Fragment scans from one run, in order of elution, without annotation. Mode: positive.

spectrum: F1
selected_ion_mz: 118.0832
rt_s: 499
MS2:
100.0706=209 118.0870=1000

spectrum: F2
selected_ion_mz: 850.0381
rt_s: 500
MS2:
175.1282=207 178.8805=293 227.9095=205 291.2367=183 299.2084=219 366.9221=163 371.2166=246 391.9156=141
392.7528=163 399.0834=244 408.8407=198 467.3286=166 543.9756=241 576.8851=232 675.9801=176 709.4800=159
736.5162=159 796.5055=195 807.9891=1000 809.0074=283 812.9150=144 850.0435=202

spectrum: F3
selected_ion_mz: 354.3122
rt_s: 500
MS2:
99.0594=197 113.0795=145 147.0801=145 179.1770=121 239.2157=119 313.2772=209 331.3013=789 331.6971=26
332.3057=151 333.3120=233 333.8122=101 336.2996=209 349.3086=89 354.3148=1000

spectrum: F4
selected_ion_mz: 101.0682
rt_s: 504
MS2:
101.0189=154 101.0692=1000

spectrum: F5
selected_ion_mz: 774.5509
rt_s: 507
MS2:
81.0295=193 115.1095=459 117.0892=716 173.1510=1000 173.1978=110 174.1517=180 185.1285=113 214.1526=265
231.1924=569 233.1721=157 243.1727=226 264.1837=117 272.7002=117 291.2098=263 301.2127=187 347.2849=131
359.2496=108 371.2426=172 405.3272=154 429.2763=463 487.3243=158 503.3401=125

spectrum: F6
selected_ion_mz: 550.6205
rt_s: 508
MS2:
115.1108=35 117.9686=22 227.1054=18 228.1288=19 240.0111=28 254.2398=31 277.8388=21 296.3446=28
297.3335=15 298.3420=124 299.3527=20 344.7730=21 348.8543=20 382.7422=18 480.8722=16 493.2805=17
503.6878=17 509.0305=22 511.0882=21 528.0199=23 539.4879=24 550.6271=1000

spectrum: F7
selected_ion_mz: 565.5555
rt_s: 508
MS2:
146.1109=50 226.2092=58 228.1155=92 229.0921=44 281.2909=112 282.2752=1000 283.2786=120 285.2358=51
299.3012=150 300.3025=52 309.3251=127 310.3079=526 310.3643=49 311.3154=61 312.9258=56 321.8112=38
327.3369=197 328.3432=57 562.4001=86 563.1077=40 563.3932=42 565.5637=700

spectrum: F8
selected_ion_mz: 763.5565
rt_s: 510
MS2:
99.0797=183 100.0859=108 101.0935=262 115.0739=126 115.1116=693 116.0777=108 116.1139=109 117.0877=682
131.1026=96 159.1357=131 173.1507=982 174.1514=131 175.1298=1000 203.1618=95 231.1926=353 233.1736=971
291.2151=287 349.2594=158 350.2538=142 407.3046=128 465.3429=108 581.4276=92

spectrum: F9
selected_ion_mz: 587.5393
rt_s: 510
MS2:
82.9465=99 140.8992=117 207.0982=32 223.0418=15 360.3279=98 373.2090=72 380.7485=44 382.7662=79
432.1205=97 453.7170=49 480.7883=65 497.8739=28 504.7109=47 540.8851=54 546.3477=16 566.5464=58
571.3963=36 578.8605=21 585.5941=78 587.5438=1000

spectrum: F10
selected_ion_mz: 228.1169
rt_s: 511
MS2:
113.1328=56 177.9525=181 228.1142=1000

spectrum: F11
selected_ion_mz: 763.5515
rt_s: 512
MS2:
99.0803=122 101.0935=103 115.1090=730 116.1087=63 117.0890=616 159.1380=76 173.1162=83 173.1514=1000
174.1536=58 175.1299=610 176.1331=128 231.1567=82 231.1936=376 232.1910=91 233.1724=407 249.2014=73
291.2153=149 349.2529=187 465.3416=114 523.3933=96 581.4203=55 639.4514=57

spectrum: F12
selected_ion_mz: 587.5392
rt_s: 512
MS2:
221.1603=53 252.7562=12 254.8209=49 315.1811=33 348.0742=15 349.9289=44 376.7091=32 381.2607=61
468.9969=34 504.5304=69 509.1817=28 570.3783=35 587.5452=1000

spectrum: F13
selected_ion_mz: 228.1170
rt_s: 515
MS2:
142.1147=86 182.9594=127 183.0104=161 204.9667=189 213.1143=137 228.1178=1000

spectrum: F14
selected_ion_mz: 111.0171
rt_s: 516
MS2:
90.5040=113 99.5084=1000 100.5034=559 108.5145=559

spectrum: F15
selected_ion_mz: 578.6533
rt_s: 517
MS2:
157.1188=36 173.1534=37 184.2144=21 190.9005=75 212.0879=22 258.8145=27 296.3268=28 298.1025=37
298.3444=35 319.9092=49 325.8410=36 327.0679=56 363.9118=33 409.3283=27 411.1118=54 492.3133=25
532.2867=21 533.3095=40 535.7257=46 556.0541=29 576.5027=23 578.6537=1000

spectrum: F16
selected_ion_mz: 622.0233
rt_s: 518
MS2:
85.0970=75 117.0875=93 130.0974=95 168.0595=80 178.0921=99 196.8603=76 208.9062=75 274.9247=65
285.8166=110 311.3343=95 349.9701=205 371.2288=95 413.9787=94 449.9845=102 515.3792=121 558.0240=85
563.5789=80 586.5698=83 619.3824=89 619.5724=88 620.4554=80 622.0311=1000

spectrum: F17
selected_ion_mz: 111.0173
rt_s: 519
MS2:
91.4800=64 99.5094=1000 100.0099=373

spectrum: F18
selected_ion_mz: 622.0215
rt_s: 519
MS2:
229.9228=67 245.9327=49 253.0471=79 253.2858=54 253.8224=27 265.9368=59 274.9296=73 283.2624=87
289.9479=87 309.9517=62 312.3439=71 387.1357=50 405.9741=50 415.8836=47 422.7170=49 455.9810=56
489.7242=46 540.0012=201 618.4658=50 619.3806=41 619.5262=139 622.0286=1000

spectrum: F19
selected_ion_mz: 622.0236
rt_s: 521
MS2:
133.0823=96 176.9793=96 198.8535=103 201.1692=145 210.0994=91 228.9103=156 236.2302=138 242.9301=112
267.9359=103 287.9456=115 294.0195=128 309.9446=93 311.9423=141 311.9943=120 373.9595=96 453.8250=116
460.7109=96 540.0049=170 555.6848=100 619.3949=118 619.5237=96 622.0183=1000

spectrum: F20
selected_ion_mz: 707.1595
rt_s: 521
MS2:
167.0555=26 225.0538=36 233.1853=27 239.1007=28 266.9949=42 297.0773=47 299.0560=37 341.0143=34
342.0140=30 355.0746=25 356.0711=51 371.0836=30 371.1002=29 372.1049=60 373.0967=62 374.1065=35
375.0766=29 431.0791=60 446.1197=31 447.1216=38 448.1049=31 707.1633=1000

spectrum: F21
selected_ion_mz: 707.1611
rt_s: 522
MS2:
206.1299=30 223.0544=41 224.0688=26 281.0479=35 283.0443=29 299.0451=36 343.0199=27 349.2585=26
355.0625=31 356.0760=39 357.0716=51 358.0606=37 371.1024=64 372.0982=69 373.0982=116 374.0990=32
409.9210=32 414.8473=25 446.1268=31 447.1093=37 689.6315=27 707.1658=1000

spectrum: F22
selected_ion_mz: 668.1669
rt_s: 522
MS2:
167.0963=118 168.0573=122 224.0679=121 228.1167=122 239.0911=252 267.0032=217 277.1024=132 281.0663=122
341.0139=142 342.0156=273 342.9901=118 355.0723=298 356.0724=134 359.0320=155 360.0204=118 361.0239=184
364.3158=148 403.9869=117 429.0877=1000 430.0852=551 431.0886=224 666.1561=113

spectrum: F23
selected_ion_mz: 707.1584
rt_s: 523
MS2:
115.0758=509 169.0412=553 217.0886=649 249.9871=579 265.2636=737 269.9915=728 282.3013=754 298.2339=588
343.0134=491 351.0227=632 357.0582=860 368.2671=649 372.0970=509 391.1113=728 434.0782=579 442.2939=745
447.1080=561 449.1003=702 588.5567=623 688.6882=1000 703.2049=588 704.2664=535

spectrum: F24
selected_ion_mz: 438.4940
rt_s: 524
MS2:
135.1167=18 184.8995=44 190.9011=107 271.3160=73 278.8061=41 299.3532=74 372.2043=64 397.7489=78
420.4077=74 421.3502=68 436.2975=71 438.4991=1000

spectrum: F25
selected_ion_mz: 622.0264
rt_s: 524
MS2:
117.0935=107 192.1268=78 234.1761=53 242.8965=77 262.0391=100 267.9533=66 285.1185=70 295.2690=90
352.9114=89 353.9660=126 393.9698=132 399.1051=54 399.8017=64 413.9800=62 427.9691=71 431.9454=66
455.9898=96 483.7420=98 503.2129=56 539.9995=45 583.8201=73 622.0281=1000

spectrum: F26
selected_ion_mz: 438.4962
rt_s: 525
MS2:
107.0858=473 110.0662=744 228.2641=752 256.2984=519 270.1464=527 270.3069=1000 271.3146=372 300.9370=581
361.9666=225 393.2067=512 396.1997=612 403.0861=496 422.0362=519

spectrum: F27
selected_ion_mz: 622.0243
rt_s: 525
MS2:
117.0493=138 117.1082=219 187.0600=152 223.1214=81 228.1180=379 284.8085=166 285.0655=94 287.9623=133
310.1966=103 311.9512=127 373.7979=108 393.9672=83 394.8368=122 414.6968=110 452.7385=170 456.2216=78
521.0081=65 540.0107=124 559.9814=96 574.9559=80 619.4456=129 622.0256=1000

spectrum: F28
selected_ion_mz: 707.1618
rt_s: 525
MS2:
87.0564=355 207.1323=234 223.0580=304 277.0965=183 280.2814=223 296.2940=201 310.2731=179 352.8036=297
357.0582=271 370.3580=194 371.1015=399 373.1072=198 521.3803=293 546.7198=194 564.9598=245 579.9747=194
594.0163=436 617.9089=179 688.7079=198 689.8081=198 704.7978=352 707.1672=1000

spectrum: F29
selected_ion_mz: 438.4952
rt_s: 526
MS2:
140.0659=242 183.1690=373 206.0759=196 256.3016=246 268.1711=304 270.3105=1000 286.0732=204 323.1618=208
338.3388=219 417.7325=58 436.3996=319

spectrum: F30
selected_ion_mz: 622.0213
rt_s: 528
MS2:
101.0589=1000 102.8622=491 117.0916=536 124.0869=727 175.1237=609 190.8996=1000 227.9304=554 234.1804=909
245.9334=627 290.0002=627 331.8584=473 333.0894=482 378.0197=427 429.2879=745 485.0552=563 490.0139=609
496.0093=500 503.3636=482 560.5199=518 604.5939=618 619.4131=664 619.5085=627

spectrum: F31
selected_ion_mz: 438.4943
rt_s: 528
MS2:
138.9123=1000 162.9049=733 256.2864=600 272.7763=358 316.1300=642 402.3413=350 413.2120=192

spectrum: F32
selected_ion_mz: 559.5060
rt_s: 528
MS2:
190.8937=435 195.9496=663 225.1059=913 226.0958=848 228.0915=576 233.1862=631 239.2352=979 256.1167=946
284.0256=543 321.2363=1000 328.8312=424 441.2770=261 557.1245=565

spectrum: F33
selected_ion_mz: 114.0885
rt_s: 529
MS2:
113.0667=137 114.0895=1000

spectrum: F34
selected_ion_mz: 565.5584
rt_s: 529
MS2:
127.1092=118 228.1219=694 281.2826=153 282.2720=179 283.2871=251 293.1770=120 299.3019=397 309.3199=136
310.3026=481 310.3266=267 311.3080=521 311.3460=141 327.3343=246 328.3456=136 364.9485=114 371.0761=112
451.7390=116 458.9792=173 492.1084=181 517.4233=149 562.6346=149 565.5637=1000

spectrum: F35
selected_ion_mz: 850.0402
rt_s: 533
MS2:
173.1132=216 217.0580=362 247.0423=295 263.2292=239 297.0746=220 355.0829=284 371.0995=358 382.7658=276
386.2990=287 415.0355=284 429.0911=228 441.9964=250 445.1047=269 446.1279=381 447.1284=239 543.3676=287
802.6157=224 808.0099=1000 809.0023=362 828.7490=302 847.6498=224 850.0406=444

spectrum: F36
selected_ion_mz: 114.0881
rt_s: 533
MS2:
113.0736=157 114.0305=105 114.0897=1000 114.3171=50

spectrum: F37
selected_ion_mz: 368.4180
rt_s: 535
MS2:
98.9800=89 162.0650=107 198.2275=94 200.9663=125 210.1913=49 243.1985=72 284.8110=61 327.1641=93
341.0542=75 350.3380=77 366.3750=139 368.4195=1000

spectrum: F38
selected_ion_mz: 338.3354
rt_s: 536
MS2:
121.0999=96 235.2330=135 250.2483=48 254.2480=46 255.8679=67 274.9890=65 296.3293=70 304.3017=52
309.0582=100 316.2357=124 320.2988=99 321.3103=378 321.9966=64 322.3135=66 336.1232=76 338.3398=1000

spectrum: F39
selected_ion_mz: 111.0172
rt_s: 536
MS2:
99.5113=1000

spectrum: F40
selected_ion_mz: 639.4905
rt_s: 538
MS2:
103.0614=769 207.0164=479 219.8978=529 228.1196=612 233.1750=777 250.2489=479 264.2861=736 267.8868=488
284.8130=463 309.2779=496 310.0383=496 325.1805=513 341.0063=728 368.0063=513 375.1551=628 431.7457=802
516.0090=488 534.9561=463 590.4549=413 601.5441=785 637.1294=1000 637.5616=479

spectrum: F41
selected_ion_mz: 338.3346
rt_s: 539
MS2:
103.0696=92 109.1016=80 123.1156=112 174.0614=77 189.0044=120 219.0601=57 255.1315=131 279.1575=136
300.8701=99 303.2775=59 303.3034=95 321.3125=187 322.3563=43 336.2224=91 338.3373=1000

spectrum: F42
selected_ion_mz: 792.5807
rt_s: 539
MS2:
99.0772=150 101.0957=72 115.1089=613 117.0902=390 118.0886=80 160.1391=76 173.1269=84 173.1519=1000
175.1313=403 177.1382=102 189.1410=71 227.2107=86 229.1219=71 233.1747=359 234.1761=78 291.2110=96
349.2578=130 367.2646=105 407.2993=232 465.3417=98 581.4589=87 789.4799=95

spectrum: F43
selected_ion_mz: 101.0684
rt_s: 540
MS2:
100.1123=201 101.0689=1000 101.2645=68

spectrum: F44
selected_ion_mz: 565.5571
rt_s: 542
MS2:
127.1050=106 142.0815=112 161.0749=119 227.2395=99 228.1252=296 257.2408=113 282.2774=625 284.9096=124
299.2925=188 309.3224=95 310.3087=1000 311.3063=135 327.3378=75 330.8473=152 336.0707=152 350.2048=148
400.2260=163 507.3953=80 508.5112=97 539.0468=119 563.3762=79 565.5653=784

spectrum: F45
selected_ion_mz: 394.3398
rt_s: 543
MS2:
140.0452=336 150.0938=209 152.1034=222 214.1781=209 226.1045=268 228.0905=144 228.1197=820 236.1382=206
251.1590=98 281.2170=118 295.2752=160 313.0590=281 322.2506=1000 322.3187=278 323.2559=193 358.0465=167

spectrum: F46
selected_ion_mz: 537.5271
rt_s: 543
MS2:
127.0446=79 182.8739=83 209.0247=72 274.8090=161 281.2982=252 282.2747=1000 283.2810=234 291.2121=75
299.3025=156 318.7914=125 319.7927=79 363.7938=162 381.8053=156 408.7838=185 453.7788=120 471.7990=185
477.3054=120 478.3850=76 489.8072=269 490.8006=173 499.2850=99 537.5349=788

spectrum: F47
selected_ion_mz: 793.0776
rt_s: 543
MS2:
101.0919=64 115.1099=479 117.0885=803 118.0953=129 157.1209=89 173.1516=1000 174.1508=100 175.1302=603
176.1411=86 231.1521=93 231.1962=173 233.1728=299 234.1743=60 261.2117=79 291.2131=288 349.2626=150
380.1661=56 407.2942=114 483.3578=88 523.3865=66 547.3866=56 790.6379=61

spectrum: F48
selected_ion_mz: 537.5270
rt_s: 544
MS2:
117.0957=132 175.1332=113 199.9858=112 219.9077=124 262.8546=128 281.2900=196 282.2745=1000 283.2813=500
299.3059=477 300.3069=282 318.7951=345 319.7877=138 320.8008=136 363.8148=133 397.7963=142 408.7815=149
426.7973=256 429.2809=115 453.7843=346 471.7997=292 489.8069=372 490.8105=135

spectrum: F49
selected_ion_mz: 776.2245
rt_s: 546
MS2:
167.0559=202 223.0606=472 225.0422=271 266.9917=211 281.0519=446 285.0078=304 297.0800=215 298.0825=264
299.0602=509 341.0182=347 355.0658=1000 356.0660=495 359.0259=321 360.0331=194 371.0974=941 372.0985=691
373.0975=221 429.0828=263 445.1213=608 446.1175=283 519.1403=269 776.2313=227

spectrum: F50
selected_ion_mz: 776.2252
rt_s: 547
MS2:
223.0635=196 266.9966=137 281.0499=175 297.0819=128 298.0836=149 299.0594=278 300.0618=132 341.0168=151
355.0673=342 356.0653=188 371.0972=1000 371.1352=95 372.0980=268 389.1142=93 429.0879=225 431.0857=118
445.1190=385 446.1382=125 447.1145=98 503.1074=167 504.1027=97 519.1389=201

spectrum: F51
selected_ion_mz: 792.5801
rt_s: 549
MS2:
115.1103=530 117.0883=456 118.0899=60 173.1517=1000 174.1535=196 175.1312=425 231.1923=293 233.1705=478
249.1976=80 251.1909=78 291.2110=172 347.2705=141 349.2672=118 350.2666=63 407.2894=135 419.9270=59
426.7897=62 465.3362=167 572.3215=58 581.4240=77 640.4625=78 789.4949=75

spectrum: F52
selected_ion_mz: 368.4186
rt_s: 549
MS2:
193.1267=426 203.0289=402 212.9899=268 219.9003=258 228.1156=1000 245.0033=177 284.9281=277 331.2375=91
351.2062=354 366.1852=211 366.3812=541

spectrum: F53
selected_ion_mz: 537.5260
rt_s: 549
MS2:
123.1159=91 262.8484=100 281.2965=109 282.2776=1000 283.2804=155 285.2817=118 291.8064=91 299.3025=95
301.3143=86 309.8138=159 318.7521=86 318.7860=206 336.8033=158 363.7849=210 384.8139=86 397.7850=86
408.7854=188 453.7820=167 454.8159=86 471.7904=280 489.7974=490 490.8463=128

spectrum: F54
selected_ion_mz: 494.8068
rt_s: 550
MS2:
109.1011=229 172.8583=174 199.0003=313 223.1125=174 228.1168=423 228.7919=190 244.8085=194 246.8007=239
274.8074=310 296.7833=174 318.7868=1000 318.8381=190 334.8063=345 363.7937=648 370.1444=181 379.7861=306
391.3133=184 408.7859=384 427.8036=226 439.8192=184 489.8064=481 491.7943=345

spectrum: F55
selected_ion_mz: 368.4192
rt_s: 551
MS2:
147.0947=240 161.9628=102 180.8671=169 200.0340=171 201.9795=145 203.9910=207 221.9717=81 228.1163=235
267.0023=97 309.1363=102 311.1241=121 320.3202=128 347.8556=76 366.3793=447 368.4197=1000

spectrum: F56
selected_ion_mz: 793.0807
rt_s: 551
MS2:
99.0749=118 115.0728=344 115.1076=542 116.1140=239 117.0867=427 157.1190=166 160.1329=113 173.1510=824
175.1309=1000 176.1327=242 178.1080=104 228.1173=112 231.1959=208 233.1746=398 251.1811=114 271.0457=106
273.2103=125 289.2392=112 291.2074=183 292.2175=129 349.2575=186 698.5196=118

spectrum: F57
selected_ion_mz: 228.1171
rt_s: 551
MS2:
107.9721=89 117.9601=54 138.9725=87 145.9537=58 169.1920=66 199.1207=46 200.9715=112 212.1018=59
226.1014=47 228.1186=1000

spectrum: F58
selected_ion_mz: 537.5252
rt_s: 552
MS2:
255.2256=266 274.7987=220 281.2963=182 282.2792=1000 283.2787=182 289.7900=143 299.3076=164 300.3168=210
308.8091=152 318.7903=325 319.7937=167 336.8008=183 363.7833=182 371.1064=124 408.7922=145 453.7868=429
471.7908=512 489.8070=542 490.8114=294 490.9080=145 512.8237=161 537.5300=796

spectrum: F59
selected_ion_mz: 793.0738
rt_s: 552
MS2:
101.0936=165 115.0725=248 115.1087=932 117.0887=848 159.1370=124 173.1514=1000 174.1489=103 175.1308=624
178.1029=109 228.1120=117 231.1912=177 233.1715=619 234.1723=160 289.2078=122 289.2341=168 291.2162=261
309.2303=158 349.2588=164 407.2961=152 465.3393=129 523.3998=139 553.4164=115

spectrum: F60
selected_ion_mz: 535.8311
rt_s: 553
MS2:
177.0248=161 225.0383=225 273.7868=185 274.7983=256 282.2805=1000 288.7978=225 318.7915=495 336.8006=345
354.1769=167 363.7836=189 366.1589=229 371.8307=171 408.7877=860 426.7994=178 469.8007=260 471.7957=312
472.7971=185 476.9940=185 477.2785=211 487.7985=191 489.8022=588 490.8087=178

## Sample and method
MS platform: maXis
Run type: blank
Study: skin swabs
Keywords: skin swabs, lesions
Accession: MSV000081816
